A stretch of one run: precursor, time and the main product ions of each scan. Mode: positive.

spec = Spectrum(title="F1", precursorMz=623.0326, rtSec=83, masses=np.array([125.989,287.946,289.946,291.939,292.924,309.950,329.957,331.952,349.959,351.962,353.958,373.964,393.973,394.970,395.967,413.978,415.972,416.957,455.987,457.984,475.994,477.990,478.983,540.006,541.009,558.016,559.023,623.032]), heights=np.array([4,3,8,5,4,4,5,13,6,12,5,6,22,3,3,14,15,4,18,6,23,40,6,100,11,38,4,94]))

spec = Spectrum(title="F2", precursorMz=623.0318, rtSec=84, masses=np.array([125.991,204.976,269.935,287.947,289.945,290.930,311.944,329.957,331.953,349.965,351.960,353.960,373.964,393.970,395.968,413.977,415.972,416.966,455.985,457.981,475.993,477.988,478.982,540.006,541.007,558.019,559.016,623.031]), heights=np.array([5,4,3,5,6,4,4,4,12,4,10,6,6,25,5,15,13,4,20,7,25,39,5,100,12,32,5,90]))

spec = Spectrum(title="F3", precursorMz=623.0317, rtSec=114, masses=np.array([125.991,204.973,269.935,274.929,287.947,289.944,290.930,291.936,329.958,331.954,351.959,352.941,353.953,373.960,393.970,395.964,413.976,415.972,416.956,455.986,457.985,475.994,477.989,478.987,540.006,541.004,558.017,623.033]), heights=np.array([4,5,4,4,6,9,5,4,4,14,9,4,6,4,26,5,14,17,4,20,8,27,43,4,100,13,34,89]))

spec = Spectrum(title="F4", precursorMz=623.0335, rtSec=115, masses=np.array([125.989,204.973,269.939,287.945,289.942,290.923,329.959,331.951,333.949,351.961,352.942,353.955,373.967,391.979,393.970,395.964,413.975,415.971,455.988,457.986,475.994,477.990,478.989,540.007,541.007,558.018,559.009,623.031]), heights=np.array([5,4,6,6,7,5,5,15,5,10,5,7,5,4,27,5,17,15,24,6,23,46,7,100,11,34,4,99]))

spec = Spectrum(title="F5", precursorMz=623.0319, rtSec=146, masses=np.array([125.990,204.975,287.947,289.945,290.926,291.936,311.948,329.959,331.954,333.950,351.961,353.952,373.969,391.975,393.970,395.964,413.976,415.973,455.985,457.980,475.994,477.990,478.986,540.006,541.012,558.017,559.023,623.033]), heights=np.array([6,5,5,6,5,5,4,5,12,5,9,6,6,4,25,5,15,14,17,5,25,42,6,100,13,35,6,85]))

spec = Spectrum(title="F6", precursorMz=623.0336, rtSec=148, masses=np.array([204.972,269.935,274.927,287.948,289.943,290.933,291.940,331.955,333.948,351.958,352.942,353.958,393.973,413.975,415.975,455.988,457.982,475.997,477.991,478.972,539.886,540.005,541.008,557.941,558.014,623.032]), heights=np.array([4,4,4,5,9,4,4,9,4,9,4,6,25,15,14,18,8,21,42,4,4,100,12,4,35,95]))

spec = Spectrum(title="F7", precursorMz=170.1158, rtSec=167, masses=np.array([100.989,103.110,110.058,110.972,115.052,116.057,125.095,128.060,129.076,136.081,140.059,140.121,155.061,167.091,168.064]), heights=np.array([25,26,20,21,100,24,23,43,27,21,29,22,40,20,56]))

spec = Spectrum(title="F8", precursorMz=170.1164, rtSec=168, masses=np.array([95.062,99.075,103.056,109.052,109.072,111.986,112.022,115.055,116.048,117.051,117.068,122.023,128.060,129.071,136.050,140.049,141.057,142.061,146.059,154.055,155.064,167.069,168.067]), heights=np.array([20,19,33,18,22,27,21,79,25,19,38,21,100,25,19,20,21,23,20,30,34,32,79]))

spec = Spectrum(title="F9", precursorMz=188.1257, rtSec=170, masses=np.array([97.096,98.094,100.078,107.082,109.060,110.066,118.062,119.060,120.067,124.108,126.093,140.054,143.061,144.046,144.078,146.060,157.072,161.048,161.070,161.106,169.077,170.057,171.067,171.089,174.067,185.066,185.097,186.111]), heights=np.array([51,41,36,56,43,31,43,42,30,41,36,44,84,58,62,81,37,33,100,35,35,42,47,48,34,83,37,56]))

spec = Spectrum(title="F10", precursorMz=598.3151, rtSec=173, masses=np.array([101.070,129.100,130.047,147.074,183.114,195.112,196.139,197.127,211.108,211.151,212.109,214.142,215.141,225.121,226.127,228.103,228.132,260.095,260.154,261.162,311.170,321.141,339.100,339.163,340.163,347.120,370.206,452.249]), heights=np.array([22,7,15,31,44,12,11,28,42,7,9,7,8,9,6,6,22,7,29,6,15,6,13,100,16,9,7,8]))

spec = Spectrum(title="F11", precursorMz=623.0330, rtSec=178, masses=np.array([125.991,245.935,269.935,287.945,289.945,290.925,291.939,292.916,329.955,331.954,351.958,353.959,373.968,393.972,413.975,415.975,416.963,455.987,457.984,475.988,477.989,478.990,540.006,541.014,558.017,602.028,623.032]), heights=np.array([4,4,5,5,10,5,4,4,4,13,7,5,5,19,15,14,4,21,8,21,42,7,92,11,36,4,100]))

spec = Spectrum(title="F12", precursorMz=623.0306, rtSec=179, masses=np.array([125.989,287.947,289.943,290.927,291.937,292.919,311.948,329.953,331.953,333.946,351.960,353.953,373.962,393.970,395.967,411.981,413.975,415.971,416.968,455.985,457.982,475.993,477.990,478.986,540.005,541.013,558.016,623.034]), heights=np.array([5,4,6,5,6,4,5,5,15,4,11,8,4,24,4,4,16,14,4,21,6,25,38,5,100,11,37,99]))

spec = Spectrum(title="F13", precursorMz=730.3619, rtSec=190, masses=np.array([120.073,155.079,159.072,184.070,201.118,204.085,215.139,228.129,231.059,233.145,238.121,256.128,257.132,272.159,274.135,290.161,299.104,316.151,344.143,369.210,370.208,387.221,388.226,389.217,429.221,441.187,445.133,500.299]), heights=np.array([5,20,6,5,6,5,19,7,17,18,9,39,6,13,13,6,5,6,17,28,8,100,28,5,6,5,6,5]))

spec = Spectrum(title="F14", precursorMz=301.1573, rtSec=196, masses=np.array([121.060,123.086,138.127,144.044,157.096,159.081,160.084,165.087,172.061,179.118,183.112,186.083,191.152,202.038,211.045,211.071,212.101,215.080,219.145,219.181,222.117,225.107,265.113,282.201,285.121,299.152,299.193,301.158]), heights=np.array([8,9,14,8,13,11,8,9,8,9,19,11,8,8,9,12,8,10,8,13,12,10,8,14,9,8,26,100]))

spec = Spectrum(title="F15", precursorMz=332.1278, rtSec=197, masses=np.array([110.099,121.065,148.083,163.072,164.071,176.081,177.087,182.130,190.096,193.125,196.097,196.143,197.084,204.113,205.113,206.129,211.139,215.093,215.121,218.129,219.136,220.141,255.103,256.117,272.186,300.096,301.101,330.184]), heights=np.array([4,8,4,5,6,81,16,12,9,6,4,13,4,17,4,5,8,4,4,27,100,33,10,4,4,38,8,7]))

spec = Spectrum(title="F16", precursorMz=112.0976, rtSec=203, masses=np.array([95.060,98.083,108.032,108.075]), heights=np.array([82,100,37,58]))

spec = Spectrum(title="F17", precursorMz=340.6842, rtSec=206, masses=np.array([120.080,121.077,129.102,130.081,144.082,145.083,147.112,156.080,162.089,163.091,169.063,171.111,175.108,181.097,182.091,184.072,195.101,199.106,207.111,208.120,209.130,230.151,240.126,248.160,282.143,305.163,310.179,338.208]), heights=np.array([33,13,25,13,13,13,31,12,30,13,12,27,14,31,12,11,12,17,100,18,10,18,13,39,11,12,13,23]))

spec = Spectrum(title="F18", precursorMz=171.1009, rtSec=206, masses=np.array([115.053,142.062,168.070,169.074,169.168]), heights=np.array([13,6,11,100,5]))

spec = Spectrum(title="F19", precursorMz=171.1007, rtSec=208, masses=np.array([115.053,142.068,168.066,169.075]), heights=np.array([16,4,9,100]))

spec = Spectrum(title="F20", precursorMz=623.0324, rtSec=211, masses=np.array([225.160,245.936,269.937,287.946,289.944,290.929,291.938,329.958,331.952,333.950,349.966,351.957,353.955,373.965,393.970,413.975,415.972,421.228,455.987,457.983,475.992,477.987,478.989,540.005,541.014,558.017,559.024,623.029]), heights=np.array([7,4,4,5,7,6,4,5,12,6,4,9,8,4,25,15,14,8,25,6,28,39,7,100,14,39,7,98]))

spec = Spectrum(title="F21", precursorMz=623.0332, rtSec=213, masses=np.array([204.971,287.945,289.942,290.927,291.938,311.946,331.955,333.950,351.959,353.955,393.968,395.969,411.979,413.976,415.974,421.231,422.233,455.989,457.981,475.992,476.998,477.989,478.991,540.006,541.011,558.017,559.013,623.030]), heights=np.array([4,4,9,4,5,4,9,4,8,5,21,4,5,12,15,20,4,19,6,22,4,41,4,100,9,38,5,88]))

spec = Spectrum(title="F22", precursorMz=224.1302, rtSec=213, masses=np.array([107.058,110.057,120.051,120.079,121.070,125.078,142.075,151.076,162.125,165.137,166.084,166.139,170.070,177.045,179.152,180.078,185.071,193.132,195.110,204.095,204.140,205.132,206.151,207.090,207.148,208.094,208.150,222.137]), heights=np.array([10,18,13,60,14,15,24,12,13,86,11,15,22,28,18,30,25,20,12,13,25,16,19,74,100,13,13,12]))

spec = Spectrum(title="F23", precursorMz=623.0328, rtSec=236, masses=np.array([204.972,269.939,289.942,290.928,291.941,331.953,351.960,353.957,373.962,393.969,395.967,413.977,415.969,455.986,457.985,475.993,477.989,478.982,540.007,541.008,558.016,559.017,623.030]), heights=np.array([4,5,7,5,4,13,8,5,3,23,4,13,14,21,5,20,41,5,100,12,34,4,91]))

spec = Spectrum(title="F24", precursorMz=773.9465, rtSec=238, masses=np.array([337.251,338.254,462.265,463.269,464.267,480.276,481.279,482.277,498.287,499.290,516.297,517.300]), heights=np.array([14,4,100,29,8,42,12,4,28,9,10,3]))

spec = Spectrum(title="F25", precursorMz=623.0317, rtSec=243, masses=np.array([125.989,269.936,287.945,289.942,291.938,329.957,331.952,333.945,351.957,353.955,393.968,413.975,415.972,455.987,457.984,475.995,477.989,478.991,540.005,541.010,558.016,559.019,623.031]), heights=np.array([5,4,4,8,5,5,12,4,9,5,19,14,14,21,6,24,39,6,93,11,35,4,100]))

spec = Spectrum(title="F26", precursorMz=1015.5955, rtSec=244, masses=np.array([319.237,337.251,338.258,462.266,463.268,464.274,480.275,481.276,482.280,498.285,499.286,516.296]), heights=np.array([3,19,5,100,32,10,40,11,3,20,8,8]))

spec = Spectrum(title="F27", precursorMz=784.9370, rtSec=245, masses=np.array([319.239,337.251,338.254,395.251,413.260,462.265,463.271,464.263,480.274,481.278,482.281,498.286,499.292,502.253,516.296,517.306,520.270,521.275,538.277,539.282,540.284]), heights=np.array([4,13,5,4,4,100,32,9,42,13,6,24,7,7,10,4,15,7,76,23,8]))

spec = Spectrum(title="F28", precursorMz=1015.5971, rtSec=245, masses=np.array([337.251,338.257,462.265,463.270,464.270,480.274,481.277,482.283,498.286,499.288,516.297]), heights=np.array([17,4,100,30,9,42,12,4,20,6,8]))

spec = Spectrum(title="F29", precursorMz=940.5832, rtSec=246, masses=np.array([337.251,338.257,353.246,462.265,463.267,464.266,480.277,481.281,482.276,498.289,499.294,516.299]), heights=np.array([18,5,8,100,30,8,39,12,3,22,6,9]))

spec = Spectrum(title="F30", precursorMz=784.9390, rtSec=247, masses=np.array([319.240,337.252,338.247,395.257,413.261,462.267,463.267,464.268,480.276,481.282,482.279,498.283,499.292,502.262,516.299,517.300,520.270,521.273,538.279,539.279,540.282]), heights=np.array([5,23,4,4,5,100,30,8,54,17,4,21,7,8,9,4,18,5,74,24,9]))

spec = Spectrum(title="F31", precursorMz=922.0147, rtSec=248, masses=np.array([105.065,126.019,166.086,212.089,319.239,337.251,338.257,369.227,404.269,405.273,406.206,406.290,407.191,407.282,462.266,463.267,464.264,464.281,480.217,480.275,481.287,498.283,516.298,538.265,677.931,789.963,789.998,922.010]), heights=np.array([2,2,4,2,3,13,2,2,2,2,2,2,2,4,46,12,3,3,2,19,5,7,2,2,2,2,4,100]))

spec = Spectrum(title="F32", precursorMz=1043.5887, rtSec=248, masses=np.array([337.252,462.264,463.269,464.272,480.278,481.279,482.278,498.287,499.290,500.290,516.298,517.301,518.301,520.271,533.323,534.323,538.281,539.284,540.273,1013.583,1014.579,1031.590,1032.597,1033.602,1034.595,1035.601]), heights=np.array([5,83,23,8,85,25,8,100,26,11,72,21,7,4,14,5,42,13,4,5,4,69,46,20,8,3]))

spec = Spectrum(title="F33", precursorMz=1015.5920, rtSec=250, masses=np.array([337.250,338.250,462.265,463.268,464.276,465.278,480.277,481.279,482.283,498.287,499.290,516.298]), heights=np.array([20,4,100,32,19,5,57,16,7,22,7,8]))

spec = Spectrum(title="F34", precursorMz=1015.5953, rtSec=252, masses=np.array([337.251,338.252,462.265,463.269,464.276,465.282,480.276,481.282,482.281,498.286,499.291,500.290,516.297,517.303,520.270]), heights=np.array([17,4,100,30,22,6,77,22,9,45,13,5,15,5,4]))

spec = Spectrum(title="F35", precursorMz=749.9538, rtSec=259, masses=np.array([339.269,464.281,465.285,466.283,482.290,483.297,500.303]), heights=np.array([3,100,29,9,13,4,3]))

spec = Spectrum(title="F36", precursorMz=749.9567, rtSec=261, masses=np.array([339.267,464.281,465.285,466.283,482.292,483.296,500.304,501.308]), heights=np.array([5,100,30,10,18,5,13,5]))

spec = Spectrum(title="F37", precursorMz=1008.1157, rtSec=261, masses=np.array([462.266,464.282,465.285,466.282,467.285,468.279,480.273,482.292,483.296,484.292,485.297,500.302,501.306,502.302,503.306,504.278,522.285,523.289,999.602,1000.606,1001.607]), heights=np.array([3,92,35,16,8,4,3,51,17,9,3,100,30,13,6,3,36,9,20,12,5]))

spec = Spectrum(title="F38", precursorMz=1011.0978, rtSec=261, masses=np.array([462.267,464.281,465.285,466.280,480.279,482.292,483.294,484.289,498.288,500.303,501.306,502.301,504.277,516.297,522.284,523.288,524.285,999.605,1000.606,1001.604]), heights=np.array([8,100,29,9,8,52,16,4,9,100,26,10,4,5,35,11,3,20,11,5]))

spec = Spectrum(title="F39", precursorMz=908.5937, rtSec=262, masses=np.array([339.266,464.281,465.284,466.283,482.291,483.295,500.302]), heights=np.array([5,100,28,9,15,4,11]))

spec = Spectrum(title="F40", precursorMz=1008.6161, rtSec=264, masses=np.array([464.282,465.284,466.284,467.287,480.279,482.293,483.299,484.291,485.293,500.304,501.308,502.305,503.305,504.272,522.285,523.287,524.288,999.606,1000.611,1001.603]), heights=np.array([100,29,12,5,3,47,18,5,3,100,29,12,4,3,36,11,4,21,14,6]))

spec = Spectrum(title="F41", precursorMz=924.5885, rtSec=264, masses=np.array([339.264,464.280,465.286,466.284,482.287,483.297,500.299,501.313,922.014,923.018]), heights=np.array([6,100,33,9,12,5,10,4,64,19]))

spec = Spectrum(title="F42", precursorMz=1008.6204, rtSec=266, masses=np.array([464.281,465.285,466.285,467.284,482.291,483.295,484.293,500.303,501.305,502.308,503.308,522.286,523.289,524.280,999.606,1000.607,1001.613]), heights=np.array([91,28,14,6,56,14,6,100,31,10,4,33,12,3,20,14,7]))

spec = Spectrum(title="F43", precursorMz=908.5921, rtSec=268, masses=np.array([339.262,464.280,465.285,466.282,482.291,483.296,500.303,501.304]), heights=np.array([4,100,33,9,16,4,11,3]))

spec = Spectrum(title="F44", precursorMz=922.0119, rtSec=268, masses=np.array([339.270,402.231,420.236,464.185,464.282,465.283,466.274,482.292,483.297,500.305,922.012]), heights=np.array([7,5,9,5,100,22,5,15,5,10,49]))

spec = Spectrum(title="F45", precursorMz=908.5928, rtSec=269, masses=np.array([339.266,464.281,465.286,466.281,482.290,483.293,500.305]), heights=np.array([7,100,27,9,12,4,8]))

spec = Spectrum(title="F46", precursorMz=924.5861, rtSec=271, masses=np.array([339.267,353.245,464.281,465.284,466.284,482.295,500.305,501.311,922.014,923.022]), heights=np.array([4,4,100,26,7,16,11,4,26,7]))

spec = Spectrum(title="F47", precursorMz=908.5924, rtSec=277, masses=np.array([339.267,464.281,465.285,466.283,482.292,483.296,500.302]), heights=np.array([5,100,29,8,14,4,10]))

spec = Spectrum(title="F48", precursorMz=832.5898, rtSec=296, masses=np.array([337.251,353.245,355.260,356.264,371.256,372.259,373.271,374.274,389.266,391.282,424.303,425.306,426.318,427.322,817.581]), heights=np.array([3,9,91,19,43,11,100,21,5,10,32,9,38,7,4]))

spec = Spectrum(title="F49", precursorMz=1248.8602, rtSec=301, masses=np.array([355.261,356.264,357.270,373.272,374.277,375.278,376.281,391.279,392.285,414.302,426.320,427.322,428.325,429.323,431.275,432.281,435.282,450.316,799.569,800.566,801.582,817.583,818.585,819.587,820.594,835.607,839.567,840.565]), heights=np.array([41,26,7,82,61,17,4,12,11,7,100,76,29,5,39,12,12,4,4,8,5,20,43,31,11,7,12,8]))

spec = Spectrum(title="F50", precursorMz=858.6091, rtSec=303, masses=np.array([339.265,355.260,414.298,415.301,416.304,432.308,433.312,450.319]), heights=np.array([8,4,100,29,4,30,9,4]))

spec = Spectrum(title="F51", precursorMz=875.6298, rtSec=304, masses=np.array([157.086,253.193,339.268,355.262,356.266,373.273,374.271,381.315,395.292,399.324,411.286,412.286,413.303,414.301,415.305,417.334,426.317,428.311,429.312,430.296,431.313,432.312,433.314,446.326,450.323,468.363,470.292,470.381]), heights=np.array([8,7,4,35,9,28,6,13,10,20,4,7,100,68,17,19,3,13,8,6,58,42,11,9,9,4,4,7]))

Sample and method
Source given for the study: animalia
Acquired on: maXis
Preparation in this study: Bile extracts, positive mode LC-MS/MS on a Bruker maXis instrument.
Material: bile
Method: positive mode LC-MS/MS, maXis
Dataset: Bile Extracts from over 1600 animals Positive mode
